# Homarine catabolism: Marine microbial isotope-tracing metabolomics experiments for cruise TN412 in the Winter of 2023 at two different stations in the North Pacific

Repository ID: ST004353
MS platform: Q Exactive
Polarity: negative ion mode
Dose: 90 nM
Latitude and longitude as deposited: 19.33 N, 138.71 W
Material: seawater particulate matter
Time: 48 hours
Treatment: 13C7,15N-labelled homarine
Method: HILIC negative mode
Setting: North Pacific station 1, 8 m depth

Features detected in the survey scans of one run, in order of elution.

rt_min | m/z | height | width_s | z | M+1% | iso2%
21.18 | 220.948 | 2.6e4 | 6 | - | - | -
21.20 | 169.098 | 4.0e4 | 7 | - | - | -
21.20 | 294.904 | 3.4e4 | 26 | - | - | -
21.21 | 220.936 | 4.2e4 | 44 | - | - | -
21.26 | 95.979 | 2.6e4 | 9 | - | - | -
21.26 | 96.008 | 2.3e4 | 10 | - | - | -
21.27 | 118.926 | 2.8e4 | 9 | - | - | -
21.31 | 95.024 | 4.6e4 | 8 | - | - | -
21.31 | 144.975 | 4.5e4 | 42 | - | - | -
21.31 | 78.958 | 4.0e4 | 11 | - | - | -
21.31 | 158.934 | 3.5e4 | 14 | - | - | -
21.31 | 121.040 | 3.3e4 | 9 | - | - | -
21.31 | 93.017 | 3.0e4 | 7 | - | - | -
21.32 | 78.918 | 2.6e4 | 7 | - | - | -
21.37 | 117.018 | 5.1e4 | 14 | - | - | -
21.37 | 169.098 | 3.7e4 | 77 | - | - | -
21.37 | 160.935 | 2.4e4 | 8 | - | - | -
21.38 | 61.004 | 4.5e4 | 14 | - | - | -
21.40 | 176.941 | 4.7e4 | 44 | - | - | -
21.40 | 194.964 | 4.3e4 | 38 | - | - | -
21.42 | 212.017 | 4.6e4 | 47 | - | - | -
21.42 | 211.278 | 3.0e4 | 6 | - | - | -
21.42 | 212.876 | 2.9e4 | 28 | - | - | -
21.43 | 214.081 | 1.9e5 | 10 | - | - | -
21.43 | 184.937 | 1.4e5 | 135 | - | - | -
21.43 | 61.027 | 8.4e4 | 16 | - | - | -
21.43 | 61.009 | 5.0e4 | 18 | - | - | -
21.43 | 224.930 | 3.1e4 | 33 | - | - | -
21.45 | 61.115 | 1.5e5 | 45 | - | - | -
21.45 | 112.998 | 3.0e4 | 9 | - | - | -
21.46 | 228.069 | 3.0e4 | 10 | - | - | -
21.48 | 137.940 | 2.3e5 | 159 | - | - | -
21.48 | 290.902 | 2.6e4 | 7 | - | - | -
21.49 | 328.879 | 3.8e4 | 14 | - | - | -
21.49 | 111.936 | 3.2e4 | 9 | - | - | -
21.53 | 107.035 | 1.8e5 | 7 | - | - | -
21.53 | 148.051 | 8.8e4 | 6 | - | - | -
21.53 | 148.112 | 6.1e4 | 36 | - | - | -
21.53 | 122.035 | 5.9e4 | 11 | - | - | -
21.53 | 93.008 | 5.1e4 | 43 | - | - | -
21.53 | 90.009 | 4.8e4 | 16 | - | - | -
21.53 | 164.983 | 4.0e4 | 36 | - | - | -
21.54 | 118.926 | 3.7e4 | 14 | - | - | -
21.54 | 93.017 | 3.0e4 | 9 | - | - | -
21.56 | 256.236 | 3.6e4 | 52 | - | - | -
21.57 | 150.066 | 4.3e4 | 17 | - | - | -
21.59 | 214.081 | 1.4e5 | 6 | - | - | -
21.59 | 109.941 | 6.7e4 | 42 | - | - | -
21.61 | 220.936 | 3.5e4 | 13 | - | - | -
21.64 | 123.055 | 3.8e4 | 31 | - | - | -
21.64 | 136.948 | 3.1e4 | 31 | - | - | -
21.64 | 156.939 | 3.1e4 | 10 | - | - | -
21.65 | 214.080 | 1.4e5 | 31 | - | - | -
21.65 | 68.013 | 1.1e5 | 28 | - | - | -
21.67 | 80.916 | 3.5e4 | 18 | - | - | -
21.68 | 61.027 | 8.7e4 | 25 | - | - | -
21.68 | 157.011 | 4.7e4 | 61 | - | - | -
21.68 | 110.035 | 4.0e4 | 11 | - | - | -
21.68 | 138.066 | 2.6e4 | 9 | - | - | -
21.72 | 145.051 | 8.5e4 | 16 | - | - | -
21.72 | 186.933 | 6.2e4 | 120 | - | - | -
21.72 | 82.040 | 5.1e4 | 20 | - | - | -
21.72 | 118.040 | 4.8e4 | 18 | - | - | -
21.72 | 108.019 | 4.2e4 | 13 | - | - | -
21.72 | 137.035 | 3.9e4 | 9 | - | - | -
21.72 | 121.040 | 3.4e4 | 9 | - | - | -
21.72 | 96.008 | 3.0e4 | 15 | - | - | -
21.73 | 78.958 | 3.5e4 | 25 | - | - | -
21.75 | 136.051 | 6.4e4 | 16 | - | - | -
21.75 | 130.040 | 4.0e4 | 11 | - | - | -
21.75 | 159.067 | 3.5e4 | 13 | - | - | -
21.75 | 125.035 | 3.0e4 | 12 | - | - | -
21.75 | 175.062 | 2.9e4 | 9 | - | - | -
21.75 | 158.934 | 2.8e4 | 11 | - | - | -
21.75 | 171.067 | 2.7e4 | 8 | - | - | -
21.75 | 124.080 | 2.0e4 | 15 | - | - | -
21.76 | 65.997 | 3.5e4 | 6 | - | - | -
21.78 | 118.926 | 2.8e4 | 15 | - | - | -
21.78 | 93.017 | 2.2e4 | 8 | - | - | -
21.81 | 228.070 | 3.6e4 | 6 | - | - | -
21.84 | 199.170 | 4.2e4 | 67 | - | - | -
21.86 | 71.013 | 4.2e4 | 17 | - | - | -
21.86 | 237.124 | 3.6e4 | 8 | - | - | -
21.86 | 111.019 | 2.9e4 | 9 | - | - | -
21.87 | 234.944 | 3.0e4 | 5 | - | - | -
21.89 | 137.035 | 3.1e4 | 6 | - | - | -
21.89 | 328.925 | 2.9e4 | 6 | - | - | -
21.89 | 96.008 | 2.7e4 | 9 | - | - | -
21.91 | 136.051 | 8.4e4 | 5 | - | - | -
21.91 | 175.062 | 4.2e4 | 5 | - | - | -
21.95 | 214.081 | 1.6e5 | 32 | - | - | -
21.97 | 151.039 | 3.9e4 | 57 | - | - | -
21.97 | 103.998 | 3.2e4 | 17 | - | - | -
21.98 | 98.966 | 4.3e4 | 73 | - | - | -
21.98 | 196.935 | 3.4e4 | 7 | - | - | -
22.00 | 226.930 | 2.3e4 | 16 | - | - | -
22.03 | 141.001 | 8.0e4 | 41 | - | - | -
22.03 | 114.935 | 2.1e4 | 10 | - | - | -
22.06 | 143.071 | 4.1e4 | 6 | - | - | -
22.06 | 290.902 | 2.3e4 | 6 | - | - | -
22.08 | 256.891 | 2.7e4 | 12 | - | - | -
22.11 | 118.008 | 1.2e5 | 220 | - | - | -
22.11 | 300.905 | 2.1e4 | 5 | - | - | -
22.11 | 124.034 | 2.0e4 | 10 | - | - | -
22.13 | 78.918 | 2.9e4 | 24 | - | - | -
22.14 | 120.056 | 8.4e4 | 9 | - | - | -
22.14 | 121.051 | 7.6e4 | 5 | - | - | -
22.14 | 118.040 | 7.5e4 | 8 | - | - | -
22.14 | 163.062 | 7.0e4 | 18 | - | - | -
22.14 | 131.035 | 5.2e4 | 9 | - | - | -
22.14 | 133.051 | 5.1e4 | 7 | - | - | -
22.14 | 90.009 | 4.9e4 | 51 | - | - | -
22.14 | 150.067 | 4.8e4 | 11 | - | - | -
22.14 | 93.008 | 4.4e4 | 26 | - | - | -
22.14 | 108.019 | 2.9e4 | 12 | - | - | -
22.14 | 234.944 | 2.9e4 | 21 | - | - | -
22.17 | 122.035 | 9.1e4 | 13 | - | - | -
22.17 | 107.024 | 4.9e4 | 10 | - | - | -
22.17 | 171.067 | 3.4e4 | 9 | - | - | -
22.17 | 114.019 | 3.4e4 | 18 | - | - | -
22.17 | 87.019 | 3.0e4 | 16 | - | - | -
22.17 | 97.040 | 2.4e4 | 7 | - | - | -
22.19 | 107.035 | 2.2e5 | 7 | - | - | -
22.19 | 132.056 | 1.5e5 | 7 | - | - | -
22.19 | 130.040 | 4.5e4 | 12 | - | - | -
22.19 | 237.124 | 4.4e4 | 61 | - | - | -
22.19 | 116.079 | 1.9e4 | 5 | - | - | -
22.21 | 61.017 | 1.2e5 | 11 | - | - | -
22.21 | 118.926 | 3.3e4 | 9 | - | - | -
22.21 | 137.035 | 3.1e4 | 12 | - | - | -
22.22 | 146.024 | 4.1e4 | 98 | - | - | -
22.22 | 61.037 | 3.4e4 | 9 | - | - | -
22.24 | 80.916 | 3.5e4 | 52 | - | - | -
22.24 | 111.055 | 2.6e4 | 5 | - | - | -
22.24 | 121.040 | 2.5e4 | 10 | - | - | -
22.24 | 136.948 | 2.3e4 | 9 | - | - | -
22.25 | 158.016 | 3.3e4 | 6 | - | - | -
22.25 | 212.876 | 3.3e4 | 30 | - | - | -
22.25 | 110.035 | 3.0e4 | 10 | - | - | -
22.28 | 144.975 | 4.2e4 | 76 | - | - | -
22.30 | 116.958 | 2.5e4 | 9 | - | - | -
22.30 | 152.983 | 2.1e4 | 6 | - | - | -
22.32 | 228.070 | 2.9e4 | 14 | - | - | -
22.33 | 118.926 | 3.0e4 | 14 | - | - | -
22.35 | 158.934 | 2.7e4 | 8 | - | - | -
22.36 | 328.879 | 4.1e4 | 33 | - | - | -
22.36 | 194.906 | 2.9e4 | 18 | - | - | -
22.38 | 163.062 | 3.7e4 | 7 | - | - | -
22.38 | 204.913 | 3.6e4 | 6 | - | - | -
22.38 | 111.936 | 2.3e4 | 9 | - | - | -
22.40 | 87.019 | 2.4e4 | 9 | - | - | -
22.40 | 115.920 | 2.0e4 | 9 | - | - | -
22.41 | 117.928 | 1.0e5 | 80 | - | - | -
22.41 | 212.017 | 3.5e4 | 33 | - | - | -
22.41 | 96.008 | 2.5e4 | 11 | - | - | -
22.43 | 61.003 | 9.9e4 | 8 | - | - | -
22.44 | 220.936 | 3.1e4 | 11 | - | - | -
22.47 | 212.132 | 5.1e4 | 85 | - | - | -
22.47 | 234.944 | 3.2e4 | 7 | - | - | -
22.47 | 328.926 | 2.9e4 | 10 | - | - | -
22.49 | 214.080 | 1.4e5 | 13 | - | - | -
22.49 | 141.001 | 7.7e4 | 9 | - | - | -
22.49 | 294.904 | 3.5e4 | 15 | - | - | -
22.49 | 136.948 | 2.4e4 | 9 | - | - | -
22.50 | 61.009 | 3.4e4 | 7 | - | - | -
22.52 | 122.034 | 4.2e4 | 7 | - | - | -
22.52 | 224.930 | 3.4e4 | 31 | - | - | -
22.54 | 246.930 | 2.8e4 | 6 | - | - | -
22.57 | 124.037 | 2.5e4 | 12 | - | - | -
22.58 | 117.018 | 2.7e4 | 6 | - | - | -
22.63 | 87.019 | 3.9e4 | 7 | - | - | -
22.65 | 74.993 | 8.3e4 | 95 | - | - | -
22.65 | 234.944 | 3.7e4 | 19 | - | - | -
22.65 | 212.876 | 3.5e4 | 6 | - | - | -
22.65 | 211.278 | 3.3e4 | 11 | - | - | -
22.66 | 122.035 | 8.8e4 | 9 | - | - | -
22.66 | 121.040 | 5.3e4 | 5 | - | - | -
22.66 | 137.035 | 3.4e4 | 6 | - | - | -
22.66 | 300.905 | 3.1e4 | 26 | - | - | -
22.66 | 238.892 | 2.2e4 | 8 | - | - | -
22.68 | 80.011 | 4.0e4 | 17 | - | - | -
22.68 | 198.954 | 3.7e4 | 9 | - | - | -
22.71 | 254.932 | 2.7e4 | 13 | - | - | -
22.73 | 141.001 | 9.5e4 | 26 | - | - | -
22.73 | 71.013 | 4.5e4 | 16 | - | - | -
22.73 | 98.966 | 3.8e4 | 19 | - | - | -
22.73 | 143.070 | 2.8e4 | 13 | - | - | -
22.73 | 148.961 | 2.3e4 | 9 | - | - | -
22.74 | 61.027 | 8.0e4 | 26 | - | - | -
22.74 | 95.979 | 3.6e4 | 32 | - | - | -
22.74 | 135.044 | 2.4e4 | 7 | - | - | -
22.77 | 165.040 | 2.8e4 | 5 | - | - | -
22.77 | 204.913 | 2.7e4 | 9 | - | - | -
22.80 | 214.080 | 1.7e5 | 57 | - | - | -
22.80 | 122.035 | 9.6e4 | 5 | - | - | -
22.80 | 136.948 | 2.8e4 | 12 | - | - | -
22.82 | 61.001 | 2.5e5 | 6 | - | - | -
22.84 | 61.036 | 7.9e4 | 16 | - | - | -
22.84 | 176.941 | 6.3e4 | 75 | - | - | -
22.84 | 102.055 | 4.5e4 | 11 | - | - | -
